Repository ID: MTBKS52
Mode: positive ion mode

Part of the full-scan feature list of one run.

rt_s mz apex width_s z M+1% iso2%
575 186.963 3.8e1 6 - - -
575 140.999 1.5e1 3 - - -
575 159.972 1.3e1 6 - - -
577 293.214 1.4e1 6 - - -
577 130.970 4.4e1 12 - - -
577 110.020 3.5e1 47 - - -
578 185.984 1.4e1 4 - - -
578 113.017 1.3e1 4 - - -
578 158.005 1.3e1 9 - - -
579 112.959 1.6e1 7 - - -
579 201.012 3.0e1 6 - - -
579 143.964 2.5e1 7 - - -
581 158.010 1.5e1 4 - - -
583 275.202 1.6e1 5 - - -
584 182.985 2.7e1 5 - - -
586 184.991 1.8e1 5 - - -
587 183.083 5.1e1 3 - - -
587 102.093 1.7e1 9 - - -
588 158.003 1.9e1 4 - - -
588 114.974 1.2e1 3 - - -
588 201.010 2.9e1 7 - - -
588 115.968 2.6e1 29 - - -
589 241.892 2.0e1 7 - - -
590 1179.416 1.1e1 5 - - -
590 159.964 1.1e1 4 - - -
590 102.097 1.1e1 4 - - -
591 113.019 1.2e1 7 - - -
591 158.005 1.7e1 3 - - -
592 128.957 3.5e1 3 - - -
592 241.889 2.2e1 9 - - -
593 184.991 2.1e1 9 - - -
593 140.998 1.8e1 4 - - -
594 114.972 1.3e1 8 - - -
596 112.518 1.4e1 26 - - -
597 139.990 3.1e1 17 - - -
598 201.008 2.7e1 3 - - -
598 111.522 1.9e1 22 - - -
598 158.002 1.8e1 6 - - -
598 137.975 1.2e1 3 - - -
599 113.015 1.3e1 14 - - -
599 460.276 3.9e1 6 - - -
599 115.966 2.3e1 6 - - -
600 182.986 2.9e1 11 - - -
600 102.093 1.8e1 2 - - -
600 128.955 4.4e1 20 - - -
602 130.967 3.5e1 5 - - -
602 111.524 2.0e1 6 - - -
603 523.270 1.6e1 9 - - -
603 258.894 1.4e1 5 - - -
604 110.020 3.2e1 16 - - -
604 154.999 2.7e1 5 - - -
605 128.958 3.3e1 4 - - -
605 184.987 2.0e1 6 - - -
605 111.985 1.8e1 15 - - -
605 158.006 1.7e1 5 - - -
605 125.968 1.1e1 2 - - -
606 201.013 3.0e1 10 - - -
606 115.966 2.1e1 10 - - -
607 102.095 1.7e1 5 - - -
607 159.968 1.5e1 5 - - -
608 130.970 3.5e1 8 - - -
608 112.968 1.3e1 9 - - -
609 185.987 1.5e1 9 - - -
609 113.017 1.5e1 5 - - -
609 297.245 1.2e1 5 - - -
610 112.962 1.1e1 6 - - -
611 446.264 2.3e1 5 - - -
611 1032.551 1.4e1 3 - - -
612 111.522 2.3e1 19 - - -
613 135.118 1.8e1 10 - - -
613 102.091 1.5e1 12 - - -
613 390.329 1.4e1 3 - - -
613 101.073 1.3e1 3 - - -
614 1045.027 1.5e1 3 - - -
614 502.267 1.2e1 6 - - -
614 415.215 6.1e1 7 - - -
614 706.837 4.1e1 7 2 61 -
614 516.313 3.2e1 4 - - -
614 262.229 2.8e1 5 - - -
614 728.288 2.2e1 5 - - -
614 191.183 1.5e1 10 - - -
614 358.166 1.4e1 7 - - -
615 569.243 3.9e1 5 - - -
615 243.215 3.8e1 4 - - -
615 728.300 1.9e1 4 - - -
615 1406.679 1.6e1 4 - - -
615 229.148 1.5e1 2 - - -
615 813.206 1.2e1 6 - - -
615 701.353 5.4e1 5 1 40 -
615 1043.516 2.7e1 3 - - -
615 285.126 2.6e1 5 - - -
615 715.340 2.0e1 7 - - -
615 615.308 1.8e1 10 - - -
616 733.306 3.2e1 8 - - -
616 128.954 3.0e1 8 - - -
616 706.336 6.5e1 8 - - -
616 143.959 2.5e1 4 - - -
616 730.797 2.1e1 4 - - -
616 1042.503 1.8e1 4 - - -
616 184.987 1.5e1 5 - - -
617 571.246 3.8e1 7 - - -
617 201.010 2.4e1 5 - - -
617 369.143 2.2e1 6 - - -
617 829.225 1.2e1 2 - - -
617 297.230 1.1e1 4 - - -
617 102.096 1.3e1 5 - - -
618 365.657 1.4e1 3 - - -
618 732.798 1.3e1 5 - - -
619 186.959 2.4e1 4 1 17 -
619 360.315 1.9e1 5 - - -
619 185.984 1.2e1 5 - - -
619 171.999 1.1e1 7 - - -
620 169.985 1.4e1 6 - - -
621 112.518 1.4e1 8 - - -
621 115.968 2.3e1 9 - - -
622 568.224 1.2e1 4 - - -
622 101.070 1.1e1 5 - - -
622 113.021 1.1e1 4 - - -
623 182.985 2.6e1 10 - - -
623 139.990 2.4e1 11 - - -
623 516.317 1.9e1 4 - - -
623 277.227 1.5e1 5 - - -
623 346.301 2.5e1 6 - - -
623 336.272 1.9e1 5 - - -
624 452.249 2.2e1 3 - - -
624 617.254 2.2e1 4 - - -
624 185.985 1.5e1 3 - - -
625 181.121 1.9e1 4 - - -
625 158.009 1.4e1 5 - - -
625 369.153 1.2e1 4 - - -
626 492.278 5.9e1 6 - - -
626 452.239 2.8e1 4 - - -
626 412.211 2.2e1 5 - - -
626 286.627 1.9e1 9 - - -
626 661.367 1.3e1 6 - - -
627 128.957 2.8e1 6 - - -
627 480.314 1.2e1 4 - - -
627 460.269 2.3e1 8 - - -
628 741.279 1.5e1 3 - - -
628 702.341 1.9e1 4 - - -
629 155.004 2.9e1 5 - - -
629 182.982 2.4e1 6 - - -
629 568.241 1.9e1 5 - - -
629 309.222 1.4e1 6 - - -
629 113.020 1.3e1 5 - - -
629 366.153 6.5e1 2 2 41 -
629 130.968 2.8e1 12 - - -
629 201.009 1.5e1 5 - - -
630 367.650 5.0e1 2 - - -
630 498.318 4.3e1 12 - - -
630 728.296 2.9e1 6 - - -
630 368.148 5.9e1 4 1 39 -
630 285.124 2.6e1 7 2 28 -
630 113.020 1.3e1 5 - - -
630 1370.744 1.3e1 7 - - -
631 704.836 5.7e1 5 - - -
631 569.239 3.3e1 7 - - -
631 365.655 1.7e1 7 - - -
631 1043.025 1.7e1 4 2 107 -
631 779.295 1.6e1 6 - - -
631 1152.656 1.4e1 6 - - -
631 795.215 1.1e1 6 - - -
631 366.148 5.4e1 5 - - -
631 571.252 3.5e1 7 - - -
631 1044.527 1.9e1 5 - - -
632 733.302 3.6e1 7 - - -
632 355.286 3.3e1 4 - - -
632 139.991 2.4e1 5 - - -
632 568.224 1.7e1 3 - - -
632 663.300 1.2e1 5 - - -
632 293.218 3.1e1 5 - - -
633 113.017 1.2e1 3 - - -
633 111.520 2.0e1 6 - - -
634 595.295 6.0e1 6 1 39 -
634 275.201 2.1e1 6 - - -
634 241.886 2.0e1 3 - - -
635 140.996 1.4e1 4 - - -
637 128.954 3.2e1 19 - - -
637 182.979 2.4e1 4 - - -
637 100.012 1.5e1 8 - - -
638 492.283 3.8e1 6 - - -
638 113.020 1.4e1 4 - - -
638 286.633 1.4e1 4 - - -
639 201.011 2.6e1 7 - - -
639 117.960 1.5e1 4 - - -
639 287.629 1.3e1 4 - - -
639 366.149 2.0e1 5 - - -
640 493.275 1.4e1 6 - - -
640 577.282 1.7e1 6 - - -
641 186.963 3.5e1 6 - - -
641 286.626 1.8e1 3 - - -
641 102.095 1.5e1 7 - - -
641 521.270 2.4e1 4 - - -
642 112.518 1.4e1 17 - - -
643 184.991 2.9e1 4 - - -
643 139.989 2.6e1 3 - - -
643 143.963 2.4e1 13 - - -
643 497.307 1.9e1 4 - - -
643 705.326 1.3e1 6 - - -
643 130.968 2.4e1 8 - - -
